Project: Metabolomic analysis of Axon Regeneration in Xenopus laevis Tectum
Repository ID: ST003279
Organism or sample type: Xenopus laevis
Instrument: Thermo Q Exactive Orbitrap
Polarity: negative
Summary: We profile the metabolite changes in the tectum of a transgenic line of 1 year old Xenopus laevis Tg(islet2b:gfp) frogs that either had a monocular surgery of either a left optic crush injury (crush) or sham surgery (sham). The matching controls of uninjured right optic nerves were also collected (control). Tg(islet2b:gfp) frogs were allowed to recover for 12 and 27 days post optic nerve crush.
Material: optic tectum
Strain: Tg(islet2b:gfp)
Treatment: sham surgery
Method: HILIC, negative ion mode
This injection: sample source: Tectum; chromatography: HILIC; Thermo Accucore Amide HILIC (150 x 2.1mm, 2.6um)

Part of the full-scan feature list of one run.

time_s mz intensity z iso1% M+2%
224 226.135 3.4e3 - - -
224 98.948 3.3e3 - - -
225 87.725 4.9e3 - - -
225 165.999 4.1e3 - - -
227 197.812 3.0e4 - - -
227 223.849 7.7e3 - - -
227 197.815 7.1e3 - - -
228 245.989 5.4e3 - - -
228 362.970 3.6e3 - - -
229 224.983 1.4e4 - - -
229 148.952 1.1e4 - - -
229 226.978 9.5e3 - - -
229 353.076 6.1e3 - - -
229 337.082 3.5e3 - - -
230 166.833 6.3e4 - - -
230 259.817 5.5e4 - - -
230 178.815 5.2e4 - - -
230 135.970 4.9e4 - - -
230 305.964 4.2e4 - - -
230 197.803 4.2e4 - - -
230 144.991 4.1e4 - - -
230 176.817 4.1e4 - - -
230 195.806 3.6e4 - - -
230 126.935 3.6e4 - - -
230 307.961 3.4e4 - - -
230 157.870 3.4e4 - - -
230 206.013 3.3e4 - - -
230 221.852 3.0e4 - - -
230 293.090 3.0e4 - - -
230 219.855 2.8e4 - - -
230 128.932 2.6e4 - - -
230 293.176 2.6e4 - - -
230 164.004 2.4e4 - - -
230 199.800 2.2e4 - - -
230 182.988 2.2e4 - - -
230 344.979 2.2e4 - - -
230 287.152 2.2e4 - - -
230 249.099 2.1e4 - - -
230 118.014 2.1e4 - - -
230 284.081 1.9e4 - - -
230 197.814 1.9e4 - - -
230 263.115 1.8e4 - - -
230 110.999 1.7e4 - - -
230 91.010 1.7e4 - - -
230 259.963 1.7e4 - - -
230 112.982 1.7e4 - - -
230 159.878 1.7e4 - - -
230 121.003 1.6e4 - - -
230 382.164 1.5e4 - - -
230 177.844 1.5e4 - - -
230 211.806 1.4e4 - - -
230 309.959 1.4e4 - - -
230 287.078 1.4e4 - - -
230 294.983 1.3e4 - - -
230 268.182 1.3e4 - - -
230 192.051 1.2e4 - - -
230 218.130 1.2e4 - - -
230 253.827 1.2e4 - - -
230 224.077 1.1e4 - - -
230 179.841 1.1e4 - - -
230 141.867 1.0e4 - - -
230 242.166 1.0e4 - - -
230 288.088 9.4e3 - - -
230 191.931 9.4e3 - - -
230 230.007 8.8e3 - - -
230 308.172 8.7e3 - - -
230 167.931 8.5e3 - - -
230 117.020 8.5e3 - - -
230 180.052 7.8e3 - - -
230 146.965 7.6e3 - - -
230 498.263 7.2e3 - - -
230 195.051 7.0e3 - - -
230 339.200 6.8e3 - - -
230 218.102 6.7e3 - - -
230 157.063 6.5e3 - - -
230 164.102 6.5e3 - - -
230 160.007 6.2e3 - - -
230 878.499 6.2e3 - - -
230 220.094 5.7e3 - - -
230 197.733 5.4e3 - - -
230 387.079 5.4e3 - - -
230 612.332 5.0e3 - - -
230 87.008 4.9e3 - - -
230 332.923 4.8e3 - - -
230 252.015 4.6e3 - - -
230 315.116 4.4e3 - - -
233 107.993 4.7e4 - - -
233 180.973 3.5e4 - - -
233 119.993 1.1e4 - - -
233 118.930 8.6e3 - - -
233 237.088 3.7e3 - - -
234 197.804 1.7e4 - - -
234 158.072 1.2e4 - - -
234 105.959 9.7e3 - - -
234 132.864 7.5e3 - - -
234 226.801 4.9e3 - - -
234 245.793 4.2e3 - - -
234 879.502 4.2e3 - - -
234 112.988 3.5e3 - - -
235 298.097 2.5e4 - - -
235 538.316 9.4e3 - - -
235 226.824 6.4e3 - - -
235 133.040 5.9e3 - - -
236 381.161 5.3e4 - - -
236 146.938 5.2e4 - - -
236 128.959 4.9e4 - - -
236 191.855 4.1e4 - - -
236 224.827 3.1e4 - - -
236 114.016 3.0e4 - - -
236 172.027 2.6e4 - - -
236 173.094 2.5e4 - - -
236 222.830 2.4e4 - - -
236 139.001 2.4e4 - - -
236 172.063 2.4e4 - - -
236 259.050 2.3e4 - - -
236 172.111 2.0e4 - - -
236 392.193 1.9e4 - - -
236 126.880 1.9e4 - - -
236 158.978 1.9e4 - - -
236 241.758 1.7e4 - - -
236 136.909 1.7e4 - - -
236 566.347 1.6e4 1 32 -
236 218.088 1.5e4 - - -
236 159.878 1.4e4 - - -
236 258.916 1.3e4 - - -
236 321.103 1.3e4 - - -
236 247.128 1.3e4 - - -
236 216.877 1.2e4 - - -
236 128.877 1.2e4 - - -
236 256.822 1.1e4 - - -
236 145.050 1.1e4 - - -
236 131.035 1.1e4 - - -
236 540.331 9.8e3 - - -
236 197.889 9.6e3 - - -
236 111.019 9.3e3 - - -
236 215.132 9.0e3 - - -
236 180.812 8.9e3 - - -
236 87.732 7.8e3 - - -
236 82.952 6.7e3 - - -
236 789.581 6.1e3 - - -
236 87.733 5.9e3 - - -
236 368.084 5.8e3 - - -
236 325.108 5.8e3 - - -
236 135.912 5.6e3 - - -
236 288.088 5.2e3 - - -
236 197.836 5.0e3 - - -
236 210.884 4.6e3 - - -
236 556.318 4.2e3 - - -
236 100.903 3.8e3 - - -
237 214.880 2.9e4 - - -
237 172.065 1.8e4 - - -
237 267.074 1.3e4 - - -
237 243.755 1.3e4 - - -
238 185.865 2.7e4 - - -
238 142.896 2.2e4 - - -
238 227.794 2.1e4 - - -
238 287.152 2.0e4 - - -
238 261.144 1.7e4 - - -
238 135.004 1.6e4 - - -
238 213.803 1.6e4 - - -
238 87.728 1.1e4 - - -
238 130.956 1.0e4 - - -
238 339.182 6.6e3 - - -
238 121.028 5.7e3 - - -
238 312.973 5.3e3 - - -
238 408.180 4.7e3 - - -
238 302.029 4.5e3 - - -
238 222.811 3.8e3 - - -
239 137.008 1.9e4 - - -
239 84.989 1.5e4 - - -
239 159.994 9.9e3 - - -
239 87.731 8.2e3 - - -
239 118.991 4.5e3 - - -
239 146.908 4.1e3 - - -
239 112.997 3.9e3 - - -
239 163.985 3.7e3 - - -
239 131.034 3.6e3 - - -
239 159.007 3.5e3 - - -
244 134.863 1.9e4 - - -
246 177.865 6.7e3 - - -
247 186.002 6.6e4 - - -
247 201.122 6.2e4 - - -
247 128.959 5.9e4 - - -
247 305.964 5.8e4 - - -
247 345.184 5.6e4 1 23 -
247 157.872 5.4e4 - - -
247 307.961 5.2e4 - - -
247 157.870 4.6e4 - - -
247 180.973 4.6e4 - - -
247 107.993 4.4e4 - - -
247 155.970 3.3e4 - - -
247 172.064 3.2e4 - - -
247 336.078 3.2e4 - - -
247 102.956 3.2e4 - - -
247 159.869 2.9e4 - - -
247 172.027 2.9e4 - - -
247 248.961 2.5e4 - - -
247 264.136 2.3e4 - - -
247 174.864 2.2e4 - - -
247 118.014 2.0e4 - - -
247 145.941 2.0e4 - - -
247 238.858 1.7e4 - - -
247 224.804 1.6e4 - - -
247 188.933 1.6e4 - - -
247 270.066 1.4e4 - - -
247 117.018 1.2e4 - - -
247 422.231 9.3e3 - - -
247 157.967 7.9e3 - - -
247 433.236 7.4e3 - - -
247 115.003 5.7e3 - - -
248 328.128 5.4e4 - - -
248 197.812 4.7e4 - - -
248 126.880 4.6e4 - - -
248 204.944 3.3e4 - - -
248 293.090 3.1e4 - - -
248 199.799 3.0e4 - - -
248 181.899 2.7e4 - - -
248 172.093 2.5e4 - - -
248 172.074 2.5e4 - - -
248 128.877 2.3e4 - - -
248 162.834 2.2e4 - - -
248 321.103 1.9e4 - - -
248 309.959 1.7e4 - - -
248 164.899 1.4e4 - - -
248 318.088 1.2e4 - - -
248 249.100 1.1e4 - - -
248 382.158 9.7e3 - - -
248 178.904 9.1e3 - - -
248 309.102 9.1e3 - - -
248 131.989 8.3e3 - - -
248 194.924 7.7e3 - - -
248 257.047 7.5e3 - - -
248 194.915 7.4e3 - - -
248 117.020 6.3e3 - - -
250 352.073 4.4e4 - - -
251 179.902 6.4e4 - - -
251 181.837 6.3e4 - - -
251 135.970 6.2e4 - - -
251 215.868 6.1e4 - - -
251 157.862 6.0e4 - - -
251 169.874 5.8e4 - - -
251 127.896 5.6e4 - - -
251 206.840 5.6e4 - - -
251 182.896 5.5e4 - - -
251 231.932 5.4e4 - - -
251 224.077 5.3e4 - - -
251 238.093 5.1e4 - - -
251 228.994 4.9e4 - - -
251 179.840 4.6e4 - - -
251 159.859 4.6e4 - - -
251 151.025 4.6e4 - - -
251 443.679 4.4e4 - - -
251 411.654 4.4e4 - - -
251 92.927 4.3e4 - - -
251 164.927 4.2e4 - - -
251 107.985 4.1e4 - - -
251 423.208 4.0e4 - - -
251 386.075 3.9e4 - - -
251 253.827 3.8e4 - - -
251 217.860 3.7e4 - - -
251 220.814 3.7e4 - - -
251 217.866 3.6e4 - - -
251 258.819 3.6e4 - - -
251 219.091 3.5e4 - - -
251 256.822 3.5e4 - - -
251 314.113 3.4e4 - - -
251 218.817 3.3e4 - - -
251 413.651 3.2e4 - - -
251 125.872 2.9e4 - - -
251 299.867 2.9e4 - - -
251 108.901 2.9e4 - - -
251 139.001 2.8e4 - - -
251 135.075 2.8e4 - - -
251 409.192 2.7e4 - - -
251 164.004 2.7e4 - - -
251 153.992 2.6e4 - - -
251 168.989 2.6e4 - - -
251 158.978 2.6e4 - - -
251 94.924 2.6e4 - - -
251 121.003 2.5e4 - - -
251 87.727 2.5e4 - - -
251 165.843 2.5e4 - - -
251 231.071 2.5e4 - - -
251 192.929 2.5e4 - - -
251 89.023 2.4e4 - - -
251 110.898 2.4e4 - - -
251 105.959 2.4e4 - - -
251 134.046 2.4e4 - - -
251 245.948 2.4e4 - - -
251 415.648 2.4e4 - - -
251 118.930 2.3e4 - - -
251 300.032 2.3e4 - - -
251 261.813 2.3e4 - - -
251 297.870 2.3e4 - - -
251 182.022 2.1e4 - - -
251 259.050 2.1e4 - - -
251 119.993 2.0e4 - - -
251 879.174 2.0e4 - - -
251 131.035 2.0e4 - - -
251 183.834 1.9e4 - - -
251 395.176 1.9e4 - - -
251 129.055 1.8e4 - - -
251 109.982 1.8e4 - - -
251 284.081 1.7e4 - - -
251 594.323 1.6e4 - - -
251 148.950 1.6e4 - - -
251 110.999 1.6e4 - - -
251 265.148 1.6e4 - - -
251 116.003 1.6e4 - - -
251 287.078 1.6e4 - - -
251 211.058 1.6e4 - - -
251 87.725 1.5e4 - - -
251 118.004 1.5e4 - - -
251 91.876 1.3e4 - - -
251 168.875 1.3e4 - - -
251 138.920 1.2e4 - - -
251 140.985 1.2e4 - - -
251 445.676 1.1e4 - - -
251 129.975 1.1e4 - - -
251 635.676 1.1e4 - - -
251 96.959 1.0e4 - - -
251 191.929 1.0e4 - - -
251 87.008 9.5e3 - - -
251 311.169 8.9e3 - - -
252 789.533 3.4e4 - - -
252 87.726 2.8e4 - - -
252 88.003 2.5e4 - - -
252 84.008 1.7e4 - - -
252 184.886 1.4e4 - - -
252 138.019 1.3e4 - - -
252 87.723 1.3e4 - - -
252 87.728 1.1e4 - - -
252 258.985 1.0e4 - - -
253 409.657 9.1e3 - - -
255 199.800 3.9e4 - - -
255 172.093 2.8e4 - - -
255 197.781 1.3e4 - - -
255 208.987 6.5e3 - - -
255 177.865 6.4e3 - - -
256 172.091 6.2e4 - - -
256 138.859 5.3e4 - - -
256 199.810 4.4e4 - - -
256 197.779 1.5e4 - - -
256 127.869 1.3e4 - - -
256 131.035 7.5e3 - - -
257 87.727 2.0e4 - - -
257 87.726 1.9e4 - - -
257 898.335 1.7e4 - - -
257 87.723 1.2e4 - - -
262 172.083 4.1e4 - - -
262 180.972 2.5e4 - - -
262 178.039 1.5e4 - - -
262 173.094 1.5e4 - - -
262 208.070 1.4e4 - - -
262 789.503 1.0e4 - - -
262 229.884 6.1e3 - - -
262 220.099 6.0e3 - - -
262 199.795 5.6e3 - - -
263 569.272 1.1e4 - - -
264 181.837 3.5e4 - - -
264 162.835 1.8e4 - - -
264 197.836 1.2e4 - - -
264 195.838 9.7e3 - - -
264 172.111 6.9e3 - - -
267 568.269 2.0e4 - - -
267 594.323 1.2e4 - - -
267 293.176 6.6e3 - - -
267 425.205 5.8e3 - - -
269 87.731 9.4e3 - - -
269 159.994 7.1e3 - - -
270 68.994 4.0e4 - - -
270 524.279 4.5e3 - - -
271 187.860 3.2e4 - - -
271 145.050 5.3e3 - - -
271 197.820 4.7e3 - - -
272 173.084 6.3e4 - - -
272 131.035 5.4e3 - - -
272 121.029 4.8e3 - - -
273 189.858 6.3e4 - - -
273 189.931 6.1e4 - - -
273 223.849 6.1e4 - - -
273 179.841 5.4e4 - - -
273 161.849 5.1e4 - - -
273 199.800 4.1e4 - - -
273 127.896 3.7e4 - - -
273 182.896 3.2e4 - - -
273 156.056 3.0e4 - - -
273 307.961 3.0e4 - - -
273 180.973 2.5e4 - - -
273 125.872 1.8e4 - - -
273 75.007 1.8e4 - - -
273 195.818 1.8e4 - - -
273 159.859 1.6e4 - - -
273 299.866 1.5e4 - - -
273 298.097 1.5e4 - - -
273 164.839 1.4e4 - - -
273 182.988 1.4e4 - - -
273 220.814 1.3e4 - - -
273 195.782 1.1e4 - - -
273 227.794 9.3e3 - - -
